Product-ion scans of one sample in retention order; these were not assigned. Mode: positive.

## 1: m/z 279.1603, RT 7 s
279.1614;100 / 261.1843;67 / 233.1536;70 / 232.8030;57 / 229.2710;53 / 216.1383;91 / 197.8429;55 / 183.7807;62 / 140.1038;62 / 117.8813;64

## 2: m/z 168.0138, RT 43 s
168.0134;7 / 153.9974;3 / 144.9971;100 / 130.9815;13 / 116.9657;2

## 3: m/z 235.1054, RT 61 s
235.1057;100 / 225.0637;1 / 217.1577;2 / 217.1210;1 / 207.0529;5 / 193.1217;2 / 189.1264;2 / 189.0892;1 / 189.0533;1 / 177.1257;1 / 175.1477;1 / 175.1111;2 / 161.0953;1 / 159.1167;1 / 151.0745;1 / 151.0383;43 / 137.0585;1 / 131.9735;1 / 111.0530;15

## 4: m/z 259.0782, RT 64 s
259.0779;100 / 241.1576;3 / 241.1215;4 / 215.0726;2 / 206.8851;2 / 191.8715;2 / 182.1706;2 / 115.1566;2 / 111.0795;2 / 57.0788;2

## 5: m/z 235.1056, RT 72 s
235.1063;100 / 217.1580;2 / 217.1220;2 / 217.0982;2 / 217.0134;1 / 193.1210;1 / 193.0845;1 / 193.0492;1 / 189.1267;1 / 189.0894;1 / 175.1483;1 / 175.1114;2 / 175.0745;1 / 161.0959;1 / 151.0386;40 / 133.1004;1 / 111.0533;14

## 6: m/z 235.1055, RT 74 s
235.1060;100 / 217.1581;2 / 217.1215;2 / 217.0966;2 / 207.0631;1 / 193.1216;1 / 191.8772;1 / 189.1267;2 / 179.1061;1 / 177.0905;1 / 175.1481;1 / 175.1111;2 / 175.0743;2 / 151.0384;38 / 147.1154;1 / 136.1618;1 / 111.0531;14

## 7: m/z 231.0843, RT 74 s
231.0838;100 / 227.9619;1 / 213.1609;1 / 213.1267;2 / 207.9346;1 / 203.1060;1 / 203.0684;1 / 194.8871;1 / 189.1265;1 / 189.0909;2 / 175.0750;1 / 171.1154;1 / 161.0950;1 / 159.0432;1 / 121.1370;1 / 111.1391;1 / 111.1326;1 / 109.9595;1 / 107.0845;1 / 93.0499;1 / 59.9927;1

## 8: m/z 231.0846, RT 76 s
231.0836;100 / 213.1612;1 / 213.1250;2 / 213.0899;2 / 212.2587;1 / 203.9612;1 / 203.1047;2 / 203.0683;1 / 191.1020;1 / 189.0890;1 / 186.1001;1 / 185.1310;1 / 177.1624;1 / 175.0376;1 / 173.0946;1 / 173.0770;1 / 139.0391;1 / 137.1544;1 / 133.1346;1 / 82.9460;1 / 77.0429;1 / 59.8963;1 / 59.0347;1 / 52.0477;1

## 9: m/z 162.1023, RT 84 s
162.1023;100 / 156.0564;3 / 150.0459;3 / 142.0411;1 / 138.9857;1 / 134.0964;1 / 134.0598;2 / 132.0566;1 / 130.9882;1 / 114.0462;1 / 90.0464;1

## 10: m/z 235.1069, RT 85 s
235.1063;100 / 217.1584;3 / 217.1203;2 / 217.0984;1 / 217.0128;3 / 193.1210;1 / 193.0468;1 / 189.1260;2 / 189.0891;2 / 175.1102;2 / 175.0739;1 / 151.0385;40 / 147.0791;2 / 133.1000;1 / 111.0531;17 / 110.1164;1 / 93.9008;1

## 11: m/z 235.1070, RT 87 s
235.1060;100 / 217.1585;2 / 217.1214;2 / 217.0145;3 / 207.0648;2 / 193.1222;1 / 193.0865;1 / 189.1265;1 / 189.0903;2 / 179.1062;1 / 175.1475;1 / 175.1113;1 / 175.0750;1 / 161.0950;1 / 151.0384;43 / 137.0965;1 / 111.0532;15

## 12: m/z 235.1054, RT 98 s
235.1064;100 / 217.1581;2 / 217.1205;2 / 217.0986;1 / 217.0123;3 / 207.0630;1 / 207.0297;1 / 198.9560;1 / 193.1219;2 / 189.1262;2 / 189.0901;1 / 181.1850;1 / 179.1048;1 / 177.1270;1 / 175.1124;1 / 175.0754;1 / 165.0537;1 / 159.1159;1 / 151.0387;40 / 147.1161;1 / 133.1005;2 / 111.0533;14

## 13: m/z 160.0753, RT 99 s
160.1103;11 / 160.0858;62 / 160.0743;100

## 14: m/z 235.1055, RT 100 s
235.1063;100 / 217.1586;2 / 217.1203;1 / 217.0965;2 / 217.0134;3 / 212.0225;1 / 199.1482;1 / 193.0496;1 / 189.0540;1 / 179.1055;1 / 177.0903;1 / 175.1105;2 / 165.0549;1 / 151.0385;40 / 136.0748;1 / 121.1002;1 / 111.0531;14 / 107.0489;1

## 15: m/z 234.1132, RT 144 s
234.1106;30 / 217.0854;100 / 216.1372;3 / 205.0854;18 / 199.0749;30 / 187.0750;3 / 175.0750;9 / 171.0801;11 / 157.0645;6 / 147.0800;4 / 145.0646;3

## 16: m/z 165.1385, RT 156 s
165.1381;100 / 147.0803;2 / 137.0957;1 / 137.0592;1 / 123.0799;1 / 119.0852;1 / 105.0695;1

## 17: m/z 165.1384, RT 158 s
165.1381;100 / 155.0698;1 / 147.0802;2 / 137.0957;2 / 137.0594;2 / 123.0800;1 / 119.0852;1

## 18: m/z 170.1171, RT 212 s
170.1173;100 / 142.1224;14

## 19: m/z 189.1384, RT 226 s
189.1382;100 / 171.1162;1 / 161.0955;1 / 161.0594;1

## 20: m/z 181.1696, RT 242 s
181.1694;100 / 181.0869;21 / 181.0763;69

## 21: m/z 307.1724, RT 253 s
307.1729;78 / 186.1394;8 / 185.1361;100

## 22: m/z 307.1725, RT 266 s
307.1729;82 / 186.1394;7 / 185.1361;100

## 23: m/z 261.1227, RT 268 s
261.1247;56 / 149.0230;100 / 96.0803;2

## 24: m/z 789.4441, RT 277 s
789.4432;100

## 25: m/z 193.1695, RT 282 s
193.1693;100 / 175.1112;2 / 175.0749;1 / 165.1266;1 / 165.0905;1 / 165.0546;1 / 161.0590;1 / 161.0227;1 / 151.1115;1 / 151.0751;1 / 149.0227;1 / 147.1165;2 / 147.0800;1 / 137.0596;1 / 135.0802;1 / 133.1009;1 / 133.0642;1 / 119.0849;1

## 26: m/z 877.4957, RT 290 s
877.4953;100 / 206.4887;1

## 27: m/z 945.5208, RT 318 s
945.5202;100 / 898.7292;2 / 551.3013;27 / 534.2783;2 / 533.2919;14 / 494.2610;3 / 493.2602;47 / 475.2493;23 / 435.2172;7 / 417.2093;2 / 269.7822;2 / 228.9395;2 / 227.1723;2 / 225.2018;2 / 149.9845;2 / 140.8227;2 / 91.0908;2 / 84.0271;2 / 82.0482;2

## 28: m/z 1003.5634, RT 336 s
1003.5613;100 / 858.7481;2 / 776.1558;2 / 752.8566;2 / 609.3352;7 / 598.3480;2 / 591.3318;5 / 552.3049;6 / 551.3010;30 / 550.6204;2 / 549.8295;2 / 534.2903;4 / 533.2921;18 / 494.2624;4 / 493.2606;27 / 475.2501;8 / 440.8825;2 / 425.1424;2 / 391.3465;2 / 359.1371;2 / 354.2144;2 / 312.9212;2 / 296.2346;2 / 295.7609;2 / 231.2430;2 / 221.0835;4 / 210.8724;2 / 186.1322;2 / 109.9600;2

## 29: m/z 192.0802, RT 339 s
192.0801;100 / 169.0643;27 / 148.0390;3

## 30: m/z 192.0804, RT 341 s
192.0804;100 / 169.0644;28 / 145.0641;1

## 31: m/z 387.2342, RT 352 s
387.2346;100

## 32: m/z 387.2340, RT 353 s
387.2343;100

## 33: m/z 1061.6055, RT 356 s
1061.6030;100 / 912.7888;4 / 883.3833;2 / 793.1646;2 / 662.9363;2 / 632.0113;3 / 610.3411;4 / 609.3445;17 / 592.3315;2 / 591.3327;15 / 552.3024;7 / 551.3017;36 / 536.2581;2 / 534.2985;4 / 533.2911;16 / 493.2604;19 / 475.2479;4 / 425.8560;2 / 375.2522;2 / 196.0148;3 / 167.0840;2 / 138.1753;2 / 114.9332;2 / 85.0358;2 / 83.9596;2 / 69.9749;2 / 65.0122;2 / 54.0426;2

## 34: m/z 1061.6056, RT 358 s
1061.6022;100 / 946.7253;2 / 694.3060;2 / 667.3840;2 / 625.6954;2 / 610.3474;7 / 609.3427;20 / 591.3325;16 / 552.3063;9 / 551.3013;39 / 534.2935;5 / 533.2903;20 / 517.7090;2 / 494.2603;3 / 493.2596;19 / 475.2445;6 / 458.0472;2 / 383.8184;2 / 328.2253;2 / 304.3683;2 / 255.1920;2 / 229.8287;2 / 214.2518;2 / 194.2278;2 / 178.9066;2 / 110.1461;2 / 110.0925;2 / 107.1372;2 / 101.1002;2 / 94.1147;2 / 67.9237;2

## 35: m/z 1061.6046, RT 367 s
1061.6028;100 / 668.3817;2 / 667.3688;3 / 649.3641;3 / 610.3461;7 / 609.3436;24 / 592.3310;3 / 591.3304;11 / 552.3033;12 / 551.3014;38 / 534.2934;6 / 533.2913;18 / 494.2603;3 / 493.2589;19 / 475.2505;8 / 435.2160;3 / 72.0793;2

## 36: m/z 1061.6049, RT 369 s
1061.6023;100 / 899.0225;2 / 870.6961;2 / 673.0203;2 / 668.3810;4 / 667.3835;8 / 649.3664;3 / 610.3422;12 / 609.3427;37 / 592.3268;3 / 591.3345;12 / 552.3057;17 / 551.3019;56 / 534.2953;7 / 533.2905;23 / 494.2585;3 / 493.2600;20 / 476.2546;3 / 475.2484;10 / 435.2186;2 / 425.3249;2 / 345.1982;2 / 310.1284;2 / 285.2901;2 / 236.1069;2 / 223.7654;2 / 196.0838;2 / 192.7760;2 / 192.1968;2 / 158.8017;2 / 109.1092;2 / 108.8885;2 / 100.9546;2 / 99.0552;2 / 91.1206;2 / 66.9502;2

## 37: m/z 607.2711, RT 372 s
607.2705;100 / 528.3473;1 / 509.0523;1 / 487.3220;23 / 482.2632;1 / 422.4418;1 / 358.1891;2 / 357.1775;1 / 318.1367;1 / 299.1182;1 / 164.1236;1 / 129.0678;1 / 87.1026;1 / 85.0807;1

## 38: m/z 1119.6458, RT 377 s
1119.6436;100 / 1101.2474;4 / 993.7208;3 / 883.4488;3 / 715.3518;3 / 699.2944;3 / 667.3809;10 / 650.3712;3 / 649.3638;9 / 610.3436;9 / 609.3430;32 / 592.3329;4 / 591.3326;17 / 582.0735;3 / 552.3040;6 / 551.3022;39 / 533.2921;15 / 531.0187;3 / 530.6921;3 / 519.0829;3 / 494.2616;3 / 493.2617;13 / 366.0966;3 / 358.7758;3 / 227.0811;3 / 223.2382;3 / 139.9662;3 / 123.1590;3 / 89.9525;3 / 82.0296;3

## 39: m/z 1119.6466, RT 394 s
1119.6448;100 / 916.3839;3 / 725.4203;6 / 668.3873;12 / 667.3852;24 / 649.3724;5 / 610.3509;16 / 609.3439;54 / 591.3341;21 / 590.5842;3 / 572.1384;2 / 552.3031;14 / 551.3015;50 / 534.2949;8 / 533.2905;21 / 505.0816;3 / 494.2606;4 / 493.2602;15 / 476.2542;3 / 475.2514;6 / 427.7798;2 / 421.7600;3 / 317.8057;3 / 295.2423;3 / 293.1705;3 / 252.2474;2 / 221.7933;3 / 83.0053;3 / 62.0455;2 / 57.0160;2

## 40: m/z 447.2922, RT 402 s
447.2904;100 / 446.2796;32

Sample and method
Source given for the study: environmental samples
Mass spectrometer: LTQ Orbitrap Elite
Material: sea spray aerosol on filter
Data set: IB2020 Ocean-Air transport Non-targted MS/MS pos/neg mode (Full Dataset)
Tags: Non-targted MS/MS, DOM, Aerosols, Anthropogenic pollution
